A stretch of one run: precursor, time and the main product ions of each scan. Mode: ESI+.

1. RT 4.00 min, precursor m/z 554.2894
DOMINANT: [244.0771]
INTERMEDIATE: [554.2955]
MINOR: [536.2614 / 483.2597 / 453.3433 / 333.1163]

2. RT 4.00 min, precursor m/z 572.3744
DOMINANT: [572.3722]
INTERMEDIATE: [554.2955 / 527.3918 / 412.1914 / 397.2372 / 387.2986 / 384.2653 / 351.1958 / 345.2642 / 299.1703 / 261.1336 / 199.0984 / 188.0723 / 184.0756 / 177.1020 / 130.1058 / 120.0804 / 86.0971]

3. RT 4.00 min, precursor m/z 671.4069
DOMINANT: [671.4036]
INTERMEDIATE: [613.4021 / 610.2529 / 582.3702 / 572.3688 / 572.2545 / 564.3553 / 469.2727 / 452.2429 / 452.0905 / 341.1976 / 322.1740 / 274.2121 / 243.1427 / 226.1150 / 202.0617 / 184.0699 / 97.0685]

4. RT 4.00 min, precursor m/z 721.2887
DOMINANT: [721.2782]
INTERMEDIATE: [703.2506 / 671.4072 / 671.2252 / 409.0193 / 329.0508 / 237.0115]
MINOR: [677.2384 / 565.2236 / 556.1199 / 554.9971 / 552.2230 / 391.0188 / 379.0958 / 366.3480 / 358.1905 / 356.2278 / 97.0768]

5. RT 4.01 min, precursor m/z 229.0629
DOMINANT: [157.0473]
INTERMEDIATE: [128.0749 / 116.0692 / 111.0485 / 101.1180 / 100.0820 / 85.0714 / 70.0724]
MINOR: [184.1404 / 141.0483 / 139.0345 / 120.0835 / 118.0930 / 86.1011 / 84.0841 / 82.0694 / 55.0606 / 43.0215]

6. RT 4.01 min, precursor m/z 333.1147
DOMINANT: [333.1189 / 112.0622]
INTERMEDIATE: [315.1677 / 302.0795 / 187.0542 / 143.1187 / 138.0520 / 130.0545 / 129.0756 / 126.0948 / 118.0854 / 115.0556 / 110.0644 / 105.0427 / 98.9843 / 85.0313 / 84.0867 / 74.0709]

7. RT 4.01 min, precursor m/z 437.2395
DOMINANT: [437.2451 / 360.0333 / 168.0680]
INTERMEDIATE: [420.2300 / 324.1950 / 186.0772 / 183.1217 / 161.1363 / 157.1125 / 156.0855 / 147.0761 / 144.1105 / 138.0570 / 136.0827 / 112.0889 / 84.0867 / 70.0665 / 60.0574]

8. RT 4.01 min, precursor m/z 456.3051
DOMINANT: [210.1533]
INTERMEDIATE: [437.2039 / 420.2444 / 355.2153 / 354.2334 / 337.2171 / 245.1892 / 244.2022 / 231.1700 / 227.1791 / 196.1352 / 145.0991 / 130.1042 / 128.0718 / 127.0924 / 86.0971 / 85.0805 / 72.0852]

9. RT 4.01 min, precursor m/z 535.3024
DOMINANT: [456.2231 / 395.1813 / 210.1472]
INTERMEDIATE: [453.0561 / 445.0576 / 414.9491 / 410.2679 / 388.1647 / 363.2454 / 323.2216 / 317.1116 / 314.1382 / 246.1297 / 203.1318 / 202.0657 / 196.0683 / 140.0704 / 127.1035]

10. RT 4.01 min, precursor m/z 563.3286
DOMINANT: [563.3242]
INTERMEDIATE: [535.3214 / 127.0988]
MINOR: [546.3015 / 504.2576 / 503.1002 / 368.1442 / 342.0106 / 244.0727 / 228.1057 / 226.1213 / 219.0874 / 200.0493 / 191.0498 / 188.1127 / 184.0718 / 183.1407 / 62.0624]

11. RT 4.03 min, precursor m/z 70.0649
DOMINANT: [70.0677]
INTERMEDIATE: [43.0583]
MINOR: [68.0463 / 53.0419 / 51.0288 / 41.1969 / 41.0428]

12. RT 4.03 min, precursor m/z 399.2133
DOMINANT: [98.9857]
INTERMEDIATE: [173.0209]
MINOR: [382.1717 / 359.2389 / 286.1842 / 255.1639 / 225.1776 / 127.1003 / 75.0477]

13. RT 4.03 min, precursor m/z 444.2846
DOMINANT: [444.2781 / 161.1309 / 72.0840]
INTERMEDIATE: [260.2078 / 256.1683 / 210.1491 / 185.0969 / 171.1131 / 166.0845 / 157.1353 / 144.1088 / 130.0993 / 129.1059 / 112.0919 / 86.1010 / 84.0802 / 74.0987 / 70.0689]

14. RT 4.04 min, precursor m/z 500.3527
DOMINANT: [130.0993]
INTERMEDIATE: [455.3469 / 112.0889 / 70.0653]
MINOR: [444.3077 / 437.3359 / 424.3043 / 375.1931 / 371.2567 / 354.2465 / 328.2584 / 144.1021]

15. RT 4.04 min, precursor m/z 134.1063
DOMINANT: [61.0305 / 58.0681]
INTERMEDIATE: [43.0205]
MINOR: [132.1058 / 57.0723 / 46.0673]

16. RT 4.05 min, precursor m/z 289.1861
DOMINANT: [160.0997 / 132.1058 / 70.0689]
INTERMEDIATE: [214.0724 / 199.1518 / 157.0490 / 130.0993 / 112.0874 / 100.0764 / 74.0999 / 59.0661]
MINOR: [217.0806 / 171.1572 / 158.1163 / 145.1143 / 128.0669 / 98.9759 / 72.0852]

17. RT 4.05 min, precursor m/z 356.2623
DOMINANT: [130.0993 / 112.0919 / 70.0665]
INTERMEDIATE: [231.0673]
MINOR: [222.0006]

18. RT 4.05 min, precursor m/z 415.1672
DOMINANT: [415.1637 / 227.1790]
INTERMEDIATE: [228.0886 / 209.1643 / 198.1576 / 161.1327 / 132.1042 / 130.1010 / 127.1003 / 114.0929 / 112.0904 / 100.1157 / 98.0915 / 86.1010 / 74.0806 / 72.0840 / 70.0677 / 59.0629]

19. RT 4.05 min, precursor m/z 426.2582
DOMINANT: [408.2295 / 256.9674 / 205.0932 / 204.1003 / 198.1516 / 188.0799 / 59.0629]
INTERMEDIATE: [409.2238 / 382.2569 / 306.0687 / 290.2135 / 227.1854 / 213.1318 / 209.1602 / 202.0577 / 191.1430 / 184.0755 / 146.0536]

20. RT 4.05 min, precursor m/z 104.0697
DOMINANT: [58.0681]
INTERMEDIATE: [78.0425 / 69.0749 / 60.0824 / 59.0812 / 45.0401 / 43.0215 / 41.0446]

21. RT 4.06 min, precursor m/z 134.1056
DOMINANT: [61.0305 / 43.0215]
INTERMEDIATE: [74.0636 / 59.0726 / 58.0692 / 41.0428]
MINOR: [94.0492 / 89.0334 / 88.1010 / 86.0984 / 77.0438 / 72.0828 / 66.0352 / 62.9991 / 60.0672 / 57.0755 / 46.0682 / 44.0535]

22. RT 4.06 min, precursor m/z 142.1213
DOMINANT: [124.0392 / 61.0305 / 58.0307]
INTERMEDIATE: [127.0655 / 114.0388 / 111.0040 / 97.0076 / 96.0508 / 84.0841 / 82.0706 / 74.0624 / 69.0738 / 68.0498 / 67.0335 / 60.0486 / 59.0499 / 56.0503 / 44.0208]

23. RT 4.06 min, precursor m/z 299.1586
DOMINANT: [283.0502 / 267.0205 / 155.0846 / 139.0577]
INTERMEDIATE: [281.0536 / 240.1282 / 207.0358 / 193.1278 / 184.1270 / 170.1567 / 157.0402 / 138.0569 / 127.0607 / 86.1036 / 85.0675 / 73.0537 / 68.0521 / 59.0586]

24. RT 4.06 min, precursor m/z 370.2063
DOMINANT: [168.1008]
INTERMEDIATE: [352.2261 / 289.0560 / 231.0673 / 198.1477 / 154.0416 / 141.0266 / 140.0421 / 139.0328 / 130.0993 / 123.0801 / 119.0938 / 114.0899 / 113.0790 / 112.0919 / 111.0499 / 99.0892 / 70.0771]

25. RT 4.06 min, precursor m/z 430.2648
DOMINANT: [350.2036 / 244.0726 / 242.1817 / 168.0990 / 130.1026 / 114.0929 / 86.0997]
INTERMEDIATE: [203.1077 / 147.0880 / 146.0621 / 145.1041 / 143.1119 / 142.0849 / 123.0832 / 112.0889 / 72.0840 / 70.0700 / 60.0563]

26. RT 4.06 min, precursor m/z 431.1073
DOMINANT: [244.0814 / 210.0493 / 86.0997]
INTERMEDIATE: [413.1933 / 387.2017 / 350.2325 / 310.0866 / 300.1530 / 286.0345 / 229.1467 / 227.1748 / 211.1117 / 197.1322 / 175.1122 / 160.9882 / 129.0740 / 101.0756 / 84.0828]

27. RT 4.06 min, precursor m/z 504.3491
DOMINANT: [384.1274 / 314.1954 / 202.0617 / 184.0755 / 173.0191 / 153.1291 / 144.0683]
INTERMEDIATE: [344.1135 / 343.1523 / 332.2166 / 283.1282 / 256.0874 / 185.1333 / 147.0744 / 132.1074 / 126.0505 / 120.0881 / 96.0466]

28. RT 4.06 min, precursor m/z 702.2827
DOMINANT: [702.2855]
INTERMEDIATE: [522.1317]
MINOR: [684.3219 / 642.2229 / 633.2518 / 576.1908 / 509.9122 / 506.5890 / 504.2827 / 503.2892 / 493.1174 / 486.2917 / 481.0440 / 474.9456 / 472.1567 / 418.1612 / 416.1149 / 202.0697]

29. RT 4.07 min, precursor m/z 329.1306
DOMINANT: [198.1457 / 170.1549 / 114.0914]
INTERMEDIATE: [329.1348 / 252.1962 / 244.0792 / 214.1403 / 197.1678 / 152.0580 / 98.9899]
MINOR: [270.2149 / 111.0469 / 100.0806 / 88.1155 / 84.0828 / 83.0500 / 82.0681 / 80.9757]

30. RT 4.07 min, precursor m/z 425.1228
DOMINANT: [305.0787 / 296.1639 / 213.1297 / 204.0401 / 184.0775]
INTERMEDIATE: [322.1386 / 294.1769 / 292.0286 / 281.1361 / 232.1109 / 222.0446 / 205.0832 / 195.1229 / 140.0936 / 139.0626 / 133.0928 / 132.1042 / 111.0440]

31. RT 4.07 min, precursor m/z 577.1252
DOMINANT: [577.1221 / 127.1003]
INTERMEDIATE: [560.2631 / 559.1361 / 517.0833 / 425.3354 / 425.2282 / 375.0979 / 374.2683 / 362.7232 / 361.4424 / 356.1083 / 331.1187 / 285.1345 / 213.1277 / 204.0360 / 152.0580 / 132.1058]

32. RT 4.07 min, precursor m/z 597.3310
DOMINANT: [577.2302 / 499.3593 / 359.1058 / 261.1245]
INTERMEDIATE: [580.3980 / 470.3690 / 337.2118 / 285.0799 / 284.0985 / 245.0615 / 244.0704 / 226.0748 / 184.0470 / 152.0580 / 130.1074 / 127.1066 / 112.0904 / 70.0724]

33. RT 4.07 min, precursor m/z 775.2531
DOMINANT: [775.2538 / 499.3436]
INTERMEDIATE: [757.3251 / 757.2246 / 713.2354 / 605.1950 / 597.4314 / 597.2425 / 589.1687 / 580.4014 / 561.2048 / 554.0901 / 541.1994 / 359.1031 / 261.1245 / 145.1160 / 132.0977 / 111.0484]

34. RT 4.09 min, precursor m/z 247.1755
DOMINANT: [118.0883]
INTERMEDIATE: [157.0436 / 130.1009 / 112.0873 / 70.0676]
MINOR: [127.0337]

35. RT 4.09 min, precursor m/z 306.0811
DOMINANT: [174.0408]

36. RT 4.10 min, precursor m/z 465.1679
DOMINANT: [244.0812]
INTERMEDIATE: [174.0426]

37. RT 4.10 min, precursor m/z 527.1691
DOMINANT: [306.0783]
INTERMEDIATE: [244.0790 / 174.0370]

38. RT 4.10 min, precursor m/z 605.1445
DOMINANT: [322.0501 / 306.0783]
MINOR: [174.0408]

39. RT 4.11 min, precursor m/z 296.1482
DOMINANT: [152.0597]
MINOR: [158.1179 / 135.0322 / 85.0312]

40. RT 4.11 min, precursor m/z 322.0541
DOMINANT: [190.0216 / 182.0903 / 85.0299]
INTERMEDIATE: [281.0369 / 192.1038 / 184.0697 / 180.1066 / 175.0656 / 166.0300 / 142.0262 / 125.0522 / 114.0913 / 98.0873 / 95.0274 / 94.0682 / 86.1010 / 70.0700 / 46.0701]

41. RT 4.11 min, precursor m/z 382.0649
DOMINANT: [250.0249]
INTERMEDIATE: [140.0819]
MINOR: [359.2414 / 279.0756 / 211.1606 / 190.0099 / 182.0752 / 171.9983 / 167.0801 / 156.0783 / 138.0535 / 120.0818 / 112.0933 / 110.0702 / 99.0919 / 98.9828 / 87.0476 / 86.0984]

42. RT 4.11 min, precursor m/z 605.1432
DOMINANT: [322.0551]
INTERMEDIATE: [152.0597]

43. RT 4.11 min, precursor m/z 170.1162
DOMINANT: [158.1216]
MINOR: [170.1182 / 102.0570 / 58.0681]

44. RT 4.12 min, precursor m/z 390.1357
DOMINANT: [390.1383]
INTERMEDIATE: [372.0803 / 345.2353 / 327.2205 / 270.0810 / 244.0858 / 196.0171 / 147.0778 / 86.0945]
MINOR: [198.1477 / 174.0446 / 173.0394 / 158.1163 / 131.1047 / 130.0577 / 118.0899 / 116.0722 / 114.0899]

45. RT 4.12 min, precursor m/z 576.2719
DOMINANT: [576.2785]
INTERMEDIATE: [359.2416 / 127.0987]
MINOR: [531.2421 / 517.2719 / 516.3422 / 418.1698 / 416.0117 / 414.0706 / 411.0736 / 398.2684 / 293.0476 / 245.1319 / 234.0611 / 233.1848 / 227.1727 / 210.0615 / 202.0677]

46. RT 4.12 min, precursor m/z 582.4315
DOMINANT: [130.0977]
INTERMEDIATE: [576.2616 / 112.0874]
MINOR: [453.3371 / 70.0736]

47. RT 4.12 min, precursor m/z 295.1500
DOMINANT: [259.1255 / 217.1137 / 200.0969 / 158.1163 / 113.0610 / 112.0800 / 95.0521 / 94.0669 / 68.0533]
INTERMEDIATE: [206.1148 / 169.0751 / 154.0974 / 121.0834 / 106.0562 / 86.0606 / 74.0781 / 70.0700 / 45.0401]

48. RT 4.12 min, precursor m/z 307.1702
DOMINANT: [175.0378 / 174.0409]
INTERMEDIATE: [98.9745]
MINOR: [215.1408 / 178.0701 / 159.0347 / 157.0490 / 84.0828]

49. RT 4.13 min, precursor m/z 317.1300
DOMINANT: [317.1315 / 128.1083]
INTERMEDIATE: [284.0558 / 256.9651 / 255.1685 / 229.1191 / 196.0958 / 188.1242 / 159.1198 / 158.1145 / 145.1329 / 114.0929 / 86.0971 / 83.0922 / 60.0563 / 59.0629 / 58.0328 / 46.0673]

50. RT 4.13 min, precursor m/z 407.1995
DOMINANT: [407.2023]
INTERMEDIATE: [389.2201 / 327.0730 / 322.0503 / 293.1535]
MINOR: [362.1614 / 349.1761 / 348.1344 / 287.1574 / 275.0760 / 263.1060 / 258.0431 / 242.0745 / 234.0482 / 227.0710 / 193.0497 / 173.0967 / 158.1233]

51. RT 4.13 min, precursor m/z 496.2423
DOMINANT: [496.2397]
INTERMEDIATE: [478.2434 / 460.2720 / 452.2128 / 410.1994 / 392.0809 / 371.2621 / 352.1417 / 336.1804 / 283.1873 / 275.0853 / 184.0832 / 177.1151 / 158.1110 / 151.0944 / 133.0961 / 127.1003 / 89.0599]

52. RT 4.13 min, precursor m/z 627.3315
DOMINANT: [350.1825 / 204.1203]
INTERMEDIATE: [627.3248 / 582.3768 / 496.2710 / 318.1584 / 260.1489 / 214.1074 / 158.1163]
MINOR: [609.2221 / 567.1360 / 529.2908 / 481.2629 / 452.2188 / 344.1343 / 344.0301 / 246.1252 / 154.0922]

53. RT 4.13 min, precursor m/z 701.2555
DOMINANT: [418.1583]
INTERMEDIATE: [641.1977 / 641.0909 / 627.3882 / 627.1876 / 609.2152 / 567.1293 / 547.2313 / 420.0110 / 364.9801 / 350.1799 / 306.0859 / 302.1087 / 260.1466 / 204.1264 / 132.0961 / 130.1026 / 94.0656]

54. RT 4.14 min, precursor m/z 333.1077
DOMINANT: [333.1037 / 128.0750 / 86.1011]
INTERMEDIATE: [225.1209 / 204.1065 / 201.0324 / 189.1260 / 187.0620 / 172.0575 / 170.0487 / 167.0858 / 157.0492 / 145.0704 / 137.0994 / 114.0930 / 112.0473 / 98.9858 / 74.0758]

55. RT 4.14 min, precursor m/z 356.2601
DOMINANT: [130.0995 / 112.0890 / 70.0689]

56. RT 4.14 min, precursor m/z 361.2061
DOMINANT: [361.2049 / 301.1449 / 240.9850 / 140.0704 / 130.0979 / 112.0890]
INTERMEDIATE: [288.1110 / 258.9900 / 170.0524 / 153.0266 / 128.1100 / 109.0760 / 104.1058 / 98.9774 / 96.0839 / 86.0946 / 85.0702 / 70.0713]

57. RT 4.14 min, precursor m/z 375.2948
DOMINANT: [375.2915]
INTERMEDIATE: [295.2000 / 192.1392 / 187.1427 / 171.1629 / 166.1625 / 161.1275 / 149.1386 / 144.1022 / 139.0280 / 132.1010 / 130.0995 / 118.0870 / 115.1024 / 114.0915 / 86.0985 / 84.0828 / 70.0689]

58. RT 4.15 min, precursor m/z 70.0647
DOMINANT: [70.0677]
INTERMEDIATE: [43.0593]
MINOR: [68.0568 / 42.9257 / 42.0382 / 41.0446]

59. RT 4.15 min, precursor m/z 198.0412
DOMINANT: [70.0689]
INTERMEDIATE: [170.1569 / 43.0575]
MINOR: [168.0317 / 86.0620 / 84.0481 / 83.0526 / 82.0669 / 71.0877 / 59.0640 / 58.0660 / 55.0606]

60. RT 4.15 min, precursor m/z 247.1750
DOMINANT: [118.0900]
INTERMEDIATE: [157.0439 / 130.0979 / 112.0875 / 70.0666]
MINOR: [229.0661]

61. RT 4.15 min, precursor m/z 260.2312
DOMINANT: [98.9774]
INTERMEDIATE: [198.1478 / 170.1550 / 111.0470]
MINOR: [100.0765 / 88.1143 / 46.0673]

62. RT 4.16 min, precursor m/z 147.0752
DOMINANT: [56.0525]
INTERMEDIATE: [119.0617 / 105.9593 / 105.0658 / 102.9320 / 101.0191 / 100.0779 / 87.0543 / 73.0501 / 70.0713 / 67.0612 / 65.0443 / 64.9288 / 60.0835 / 59.0662 / 58.0692 / 45.0364 / 42.0355]

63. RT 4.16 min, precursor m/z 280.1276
DOMINANT: [150.0289 / 120.0805 / 98.9760]
INTERMEDIATE: [149.0237 / 141.0401 / 99.9809 / 57.0734]
MINOR: [201.0384 / 200.0732 / 177.1059 / 140.0405 / 132.0800 / 128.0750 / 87.0582 / 76.0419 / 59.0683 / 58.0757 / 41.0410]

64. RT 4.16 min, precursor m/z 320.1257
DOMINANT: [177.9896 / 146.0673 / 130.0514 / 104.0556]
INTERMEDIATE: [200.0255 / 150.0255 / 149.0305 / 147.0813 / 140.0039 / 120.0866 / 99.9809 / 98.9774 / 98.0596 / 84.0480 / 61.0130 / 56.0514]
MINOR: [70.0689 / 60.0835]

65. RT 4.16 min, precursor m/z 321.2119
DOMINANT: [192.1216]
INTERMEDIATE: [195.0976 / 172.9471 / 159.0685 / 147.0813 / 140.0056 / 130.0995 / 117.0691 / 112.0890 / 104.0556 / 84.0480 / 70.0689 / 58.0682]
MINOR: [176.1049 / 174.1170 / 100.1158 / 99.9809 / 40.9637]

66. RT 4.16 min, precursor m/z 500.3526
DOMINANT: [130.0995]
INTERMEDIATE: [455.3533 / 112.0890 / 70.0666]
MINOR: [442.3346 / 437.3364 / 425.3155 / 424.3163 / 370.2370 / 350.1775 / 188.0608 / 170.0542 / 59.0629]

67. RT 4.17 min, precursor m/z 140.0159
DOMINANT: [58.0682 / 44.0526]
INTERMEDIATE: [60.0835]
MINOR: [104.1116 / 96.9966 / 78.9863 / 56.0525 / 43.0436 / 42.0364]

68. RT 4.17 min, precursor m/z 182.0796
DOMINANT: [138.0570 / 120.0481 / 98.9802]
INTERMEDIATE: [136.0254 / 118.0900 / 103.0618 / 84.0854 / 83.0001 / 81.0655 / 80.0540 / 71.9553 / 71.0510 / 70.0689 / 59.0521 / 58.0692 / 55.0554 / 45.0392 / 43.0556]

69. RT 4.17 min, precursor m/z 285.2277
DOMINANT: [59.0640]
INTERMEDIATE: [153.0597 / 152.0564]
MINOR: [170.1550 / 42.0373]

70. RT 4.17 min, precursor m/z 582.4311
DOMINANT: [130.1011]
INTERMEDIATE: [112.0890]
MINOR: [140.0405 / 70.0666]

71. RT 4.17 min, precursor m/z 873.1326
DOMINANT: [734.0948 / 595.0643]
INTERMEDIATE: [456.0463]
MINOR: [873.1354 / 130.0914]

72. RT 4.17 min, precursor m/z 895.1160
DOMINANT: [756.0849 / 617.0482]
INTERMEDIATE: [734.0987 / 595.0780 / 478.0287 / 456.0493]
MINOR: [895.1049 / 873.4261 / 873.1437 / 778.3289 / 733.0939 / 567.9232 / 533.2915 / 522.6299 / 500.0100 / 494.2199 / 462.0377 / 88.0088]

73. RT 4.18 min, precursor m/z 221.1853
DOMINANT: [104.1114]

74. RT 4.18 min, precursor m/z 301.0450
DOMINANT: [104.1086]
INTERMEDIATE: [162.0222]
MINOR: [60.0845]

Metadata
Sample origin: Haliotis discus hannai
Instrument: ABI Sciex 5600 TripleTOF
Acclimation: 30 °C for 62 days
Material: hepatopancreas
Treatment: 31 °C acute heat for 3 hours
Method: positive ion mode, HILIC
Sample: heat exposure: group H exposure to 31°C for 3hours; chromatography: HILIC; Acquity UPLC BEH Amide (100 x 2.1mm, 1.7µm)
Study: Metabolomics Adaptation of Juvenile Pacific Abalone Haliotis discus hannai to Heat Stress
Repository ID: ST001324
